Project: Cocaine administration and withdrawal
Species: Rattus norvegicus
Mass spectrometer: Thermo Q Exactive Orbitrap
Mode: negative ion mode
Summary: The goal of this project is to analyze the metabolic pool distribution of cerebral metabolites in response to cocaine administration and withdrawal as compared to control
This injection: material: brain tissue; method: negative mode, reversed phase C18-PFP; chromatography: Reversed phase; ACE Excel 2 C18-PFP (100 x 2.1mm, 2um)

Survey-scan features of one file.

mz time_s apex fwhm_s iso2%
382.0 288 6.2e4 2 22
422.2 289 1.2e5 2 9
406.2 290 1.5e5 2 5
313.3 292 3.1e5 2 4
277.2 292 8.5e4 2 -
361.3 293 6.8e4 2 -
190.2 294 5.4e6 2 1
189.4 294 1.8e6 2 -
188.5 295 1.5e5 2 -
241.1 296 3.2e5 3 -
422.3 297 9.5e4 2 13
514.3 299 2.3e5 2 10
422.3 300 5.6e4 2 -
243.3 300 2.4e5 2 -
241.2 301 2.5e5 2 -
407.4 301 1.0e6 2 4
837.6 301 1.5e5 2 -
815.4 301 1.2e5 3 -
491.1 301 9.4e4 2 15
279.2 302 5.6e4 2 -
223.2 302 1.0e5 2 -
243.2 303 8.6e5 2 2
221.2 304 1.7e6 2 -
269.2 304 2.9e5 3 -
255.2 304 1.4e5 2 -
197.1 304 1.2e5 2 -
327.3 304 7.5e4 2 -
277.1 305 5.3e5 2 -
249.2 306 2.2e5 3 5
659.3 307 1.5e5 2 -
241.2 307 1.3e5 2 -
681.3 307 7.4e4 2 -
317.1 308 2.9e5 2 -
635.3 308 8.5e5 2 7
271.2 308 5.2e5 2 3
657.3 308 2.3e5 2 -
295.3 308 2.2e5 3 -
267.2 309 9.1e4 2 -
391.4 309 1.7e5 2 6
247.1 310 1.1e7 2 2
223.2 310 2.2e6 2 -
470.7 310 6.2e4 1 -
661.2 310 8.9e5 2 -
211.2 310 2.3e5 2 -
199.2 311 1.4e6 2 1
683.3 311 2.2e5 2 13
330.3 311 1.3e5 1 -
445.2 312 8.1e4 1 13
397.2 312 5.6e4 3 -
261.2 313 1.1e5 2 -
265.2 313 8.0e4 2 -
457.4 313 5.9e4 2 -
225.2 313 1.2e7 2 2
663.3 313 1.3e5 2 8
685.4 313 7.3e4 2 -
297.3 314 1.5e6 2 -
450.9 314 1.2e5 2 -
286.2 314 8.4e4 2 -
294.7 314 7.1e4 3 -
462.7 314 6.3e4 2 -
249.2 314 2.3e7 2 -
498.9 314 1.3e6 2 8
462.9 314 5.7e5 2 -
474.8 314 3.4e5 2 -
273.2 314 2.0e5 2 -
237.2 314 1.1e5 4 -
213.2 315 3.0e7 2 1
299.3 315 2.6e6 2 3
427.0 315 1.1e6 2 -
426.3 315 2.2e5 2 -
439.0 315 1.8e5 2 -
591.3 315 1.6e5 2 -
321.2 315 6.1e4 2 -
522.5 315 5.5e4 2 -
385.1 315 7.4e4 3 -
844.2 315 1.1e5 6 -
826.2 315 5.8e4 4 -
275.2 316 8.6e6 2 -
399.0 316 2.2e5 2 7
233.2 316 1.2e5 2 -
858.0 316 6.6e4 4 -
526.4 316 7.8e4 3 -
311.2 317 5.8e5 2 8
542.2 317 1.6e5 2 -
263.2 317 1.5e5 3 -
490.3 317 8.1e4 1 -
269.3 317 5.7e4 3 -
251.2 317 1.6e7 2 -
239.2 317 4.2e6 1 3
617.3 317 2.4e6 1 -
281.2 317 4.9e5 2 -
502.7 317 4.4e5 1 -
291.2 317 2.5e5 1 -
518.3 317 1.5e5 1 -
491.0 317 1.5e5 1 -
287.2 317 1.1e5 3 -
398.4 317 8.3e4 3 -
929.9 317 6.8e4 2 -
421.3 317 5.8e4 1 -
593.3 317 2.8e6 2 -
331.3 317 3.8e5 8 21
398.7 317 1.9e5 2 -
354.8 317 1.3e5 2 -
445.4 317 1.0e5 2 -
904.7 317 6.0e4 2 -
254.4 318 9.4e6 1 -
482.1 318 8.4e5 2 -
478.6 318 3.7e5 2 -
479.3 318 2.7e5 3 -
466.8 318 1.9e5 1 -
345.3 318 1.7e5 7 -
516.4 318 8.3e4 2 -
583.2 318 6.3e4 3 -
227.2 318 2.7e7 2 1
455.0 318 1.2e6 2 -
505.0 318 1.1e6 2 -
494.3 318 6.5e5 2 11
551.9 318 9.8e4 3 -
517.2 318 6.5e4 3 -
301.3 318 6.6e7 2 3
569.3 318 6.0e6 2 6
603.8 318 3.0e6 2 -
554.5 318 1.5e6 2 -
601.5 318 1.2e6 2 -
504.0 318 5.1e5 2 -
529.0 318 4.3e5 2 -
632.8 318 2.3e5 2 -
295.3 318 1.7e5 2 -
606.5 318 1.0e5 2 -
277.2 319 4.1e7 2 2
578.8 319 5.2e6 2 8
554.9 319 4.3e6 2 4
602.4 319 3.9e6 2 -
660.3 319 2.5e5 2 -
323.2 319 1.4e5 1 -
530.8 319 5.0e6 2 9
530.0 319 6.9e5 2 -
481.2 319 6.8e5 2 -
265.3 319 5.1e5 2 -
518.9 319 2.4e5 3 -
325.2 320 2.8e6 2 -
544.2 320 2.2e5 2 -
271.3 320 6.2e4 2 -
646.9 320 5.6e4 2 -
253.2 320 1.3e8 2 2
506.9 320 5.6e7 2 4
619.3 320 1.6e7 2 9
298.8 320 5.1e5 2 -
579.4 320 1.3e5 1 -
293.2 320 1.1e5 2 -
687.5 320 8.3e4 4 -
335.3 320 6.7e4 3 -
595.3 320 1.2e7 2 7
506.0 320 3.7e6 3 -
494.3 320 1.4e6 2 -
612.3 320 1.6e5 4 -
386.5 320 6.4e4 4 -
495.0 321 3.1e6 1 6
921.0 321 1.5e5 4 -
286.2 321 6.4e4 5 -
241.2 321 1.5e7 1 2
327.2 321 1.3e7 2 -
533.0 321 1.4e6 2 -
532.2 321 4.3e5 1 -
544.7 321 2.6e5 2 -
315.2 321 1.6e5 1 -
299.5 321 6.6e4 4 -
520.3 322 8.8e5 4 -
521.3 322 8.6e5 2 -
631.6 322 6.3e5 2 -
636.3 322 1.4e5 3 -
348.7 322 7.7e4 4 -
279.3 322 9.6e7 2 2
303.3 322 6.8e7 2 2
606.8 322 1.1e7 2 -
558.0 322 4.3e6 2 -
582.1 322 3.4e6 2 -
481.3 322 6.6e5 2 -
580.9 322 3.5e5 2 -
645.3 322 2.4e5 2 -
349.2 322 1.1e5 2 -
924.4 322 6.6e4 3 -
333.4 322 6.3e4 2 -
688.6 322 5.6e4 4 -
558.9 323 2.4e7 2 5
582.7 323 1.3e7 2 -
621.4 323 2.4e6 1 -
339.3 323 2.0e6 2 7
638.4 323 1.0e6 2 -
291.3 323 2.8e5 3 -
324.8 323 2.6e5 2 -
635.8 323 2.5e5 1 -
662.4 323 2.5e5 2 -
297.4 323 2.1e5 2 -
362.3 323 1.3e5 2 -
947.3 323 8.4e4 2 -
979.3 323 7.0e4 3 -
583.0 323 3.8e6 2 -
546.9 323 3.6e6 2 -
571.3 323 1.1e6 2 -
632.8 323 1.0e6 1 -
633.8 323 7.5e5 1 -
632.2 323 6.2e5 2 -
311.4 323 1.2e5 2 -
374.8 323 8.0e4 4 -
751.2 323 5.5e4 3 -
267.3 323 1.4e7 2 2
608.7 323 4.9e6 2 -
596.5 323 1.2e6 1 -
657.5 323 6.4e5 2 -
546.3 323 5.3e5 2 -
545.5 323 2.3e5 2 -
478.4 323 1.8e5 2 -
802.4 323 6.3e4 2 -
329.3 324 5.5e7 1 4
659.9 324 2.0e6 1 -
483.4 324 8.1e5 2 -
535.2 324 5.5e5 3 -
446.5 324 6.8e4 3 -
534.8 324 1.4e6 2 -
584.8 324 1.2e6 1 -
287.8 324 1.1e5 3 -
858.5 324 5.8e4 2 -
523.2 325 2.1e6 2 -
584.3 325 3.8e5 2 -
388.4 325 1.2e5 2 -
873.7 325 8.4e4 3 -
522.2 325 7.0e6 2 7
560.5 325 3.2e6 2 -
367.5 325 2.1e5 2 -
954.2 325 1.2e5 1 -
221.3 325 8.1e4 2 -
255.3 325 1.3e8 2 2
511.0 325 6.5e7 2 3
305.3 325 3.1e7 2 3
509.9 325 8.8e6 1 -
597.3 325 7.8e6 2 5
561.0 325 5.6e6 2 -
611.2 325 1.1e6 2 -
611.9 325 4.2e5 2 -
435.3 325 2.3e5 2 -
602.2 325 8.0e4 2 -
301.0 326 5.1e5 2 -
634.8 326 4.7e5 5 -
533.6 326 2.6e5 2 -
351.6 326 1.7e5 2 -
687.5 326 1.1e5 2 -
586.4 326 9.3e5 4 -
293.3 326 9.1e5 2 -
640.4 326 5.9e5 2 -
539.0 326 5.9e5 2 -
637.3 326 3.6e5 2 -
750.6 326 3.1e5 10 -
844.3 326 1.3e5 2 -
575.2 326 1.0e5 1 -
537.0 326 9.9e6 1 -
586.9 326 1.2e6 2 17
267.3 326 8.6e5 2 -
550.1 326 1.8e5 2 -
609.4 326 1.2e5 3 -
473.4 327 2.0e6 2 -
585.6 327 5.7e5 3 -
614.4 327 2.7e5 2 -
877.6 327 1.2e5 2 -
585.4 327 4.5e5 3 -
326.8 327 4.1e5 3 -
832.5 327 1.3e5 6 -
311.1 327 6.4e4 3 -
281.3 328 1.7e8 3 2
562.9 328 7.8e7 2 6
561.8 328 6.5e6 3 -
981.3 328 2.6e5 2 -
727.3 328 1.6e5 2 -
757.5 328 1.1e5 2 -
498.3 328 1.7e6 1 3
627.1 328 1.5e5 2 -
355.4 328 1.1e5 1 -
715.7 328 1.0e5 3 -
640.4 329 2.0e6 1 11
612.9 329 1.1e6 3 10
365.0 329 8.6e4 1 -
550.9 329 5.1e6 2 7
603.0 329 1.8e5 3 -
331.3 329 1.4e7 2 3
475.4 329 1.4e5 2 -
335.3 329 1.0e5 2 -
663.9 329 9.1e4 2 -
549.3 329 6.1e4 3 -
272.3 329 5.5e4 1 -
302.5 330 2.2e5 2 -
857.6 330 2.1e5 3 -
750.4 330 1.6e5 4 -
301.5 330 7.2e4 3 -
229.2 330 6.3e4 2 -
248.2 330 2.0e5 2 -
249.3 330 6.8e4 2 -
698.6 330 6.1e4 3 -
319.3 330 5.4e5 2 6
873.7 330 6.9e4 4 -
760.5 330 6.4e4 7 -
578.4 330 5.5e4 2 -
269.3 331 2.4e7 3 2
576.9 331 6.4e5 2 -
589.8 331 1.1e5 1 -
588.7 331 8.5e4 3 -
307.3 331 7.9e6 2 3
450.2 331 1.2e6 2 6
538.8 331 9.9e5 3 11
205.2 331 8.5e5 2 2
614.7 331 1.2e5 2 -
339.3 331 8.4e4 2 -
315.0 331 6.7e4 1 -
353.2 331 5.9e4 3 -
476.2 332 5.4e5 2 -
357.3 332 7.2e5 2 5
871.5 332 9.6e4 1 -
402.4 332 5.5e4 1 -
844.2 333 6.7e5 5 22
858.1 333 5.5e5 4 -
840.1 333 1.5e5 16 -
860.1 333 7.5e4 4 -
868.2 333 7.3e4 3 -
882.0 333 6.2e4 2 -
295.3 333 6.0e6 2 3
826.2 333 1.9e5 5 -
615.9 333 1.1e5 2 -
591.0 333 7.5e4 2 -
869.1 333 7.1e4 4 -
663.1 333 5.6e4 2 -
500.3 334 9.6e5 2 8
345.3 334 2.8e5 6 -
831.6 334 7.6e4 3 -
394.3 334 6.6e4 2 -
976.9 334 1.0e5 1 -
318.5 334 5.5e7 2 3
317.6 334 1.6e7 2 -
637.5 334 7.6e6 1 8
316.8 334 2.4e6 2 -
364.3 334 2.3e5 2 -
613.6 334 1.9e5 2 -
315.6 334 1.6e5 3 -
843.5 334 1.1e5 5 -
660.0 334 1.0e5 2 -
416.4 334 8.0e4 3 -
938.1 334 6.1e4 2 -
717.6 334 6.1e4 5 -
664.4 334 6.1e4 2 -
636.5 335 3.7e6 2 -
635.5 335 1.1e6 1 -
751.5 335 1.1e5 3 -
403.3 335 6.8e4 3 -
351.2 335 6.8e4 2 -
602.2 335 4.4e6 2 8
476.3 335 2.4e6 2 5
953.0 335 3.3e5 2 -
333.4 335 3.1e5 3 -
897.4 335 8.6e4 2 -
353.3 335 8.0e4 2 -
903.0 335 6.3e4 4 -
283.3 336 9.8e7 2 2
566.9 336 1.9e7 2 7
565.7 336 1.9e6 2 -
328.9 336 3.1e5 3 -
615.1 336 2.2e5 2 -
903.3 336 9.9e4 4 -
729.0 336 8.1e4 2 -
590.6 336 7.9e4 2 -
686.9 336 7.8e4 2 -
925.4 336 7.4e4 4 -
833.6 336 6.3e4 15 -
616.0 336 5.0e5 2 12
824.4 336 3.0e5 2 -
606.3 336 1.1e5 2 -
589.5 336 1.0e5 2 -
367.1 336 9.2e4 3 -
629.0 336 8.2e4 4 -
607.1 337 1.2e5 2 -
629.3 337 1.2e5 4 -
381.0 337 1.1e5 3 -
752.4 337 8.8e4 2 -
225.3 337 6.5e4 4 -
776.4 337 6.3e4 2 -
464.3 337 1.3e5 2 -
231.3 337 1.0e5 2 -
452.3 337 1.0e5 2 -
249.3 337 9.4e4 2 -
636.7 337 7.9e4 2 -
337.2 337 6.4e4 2 -
635.6 337 1.2e5 1 -
554.0 337 8.7e4 2 -
750.5 338 1.7e5 8 -
578.0 338 1.1e5 2 -
844.1 338 7.9e5 7 -
858.1 338 5.1e5 8 14
592.0 338 1.8e5 2 15
826.2 338 1.4e5 5 29
882.1 338 7.8e4 4 -
841.2 338 5.8e4 6 -
835.5 339 7.9e4 6 -
309.3 339 7.3e6 2 4
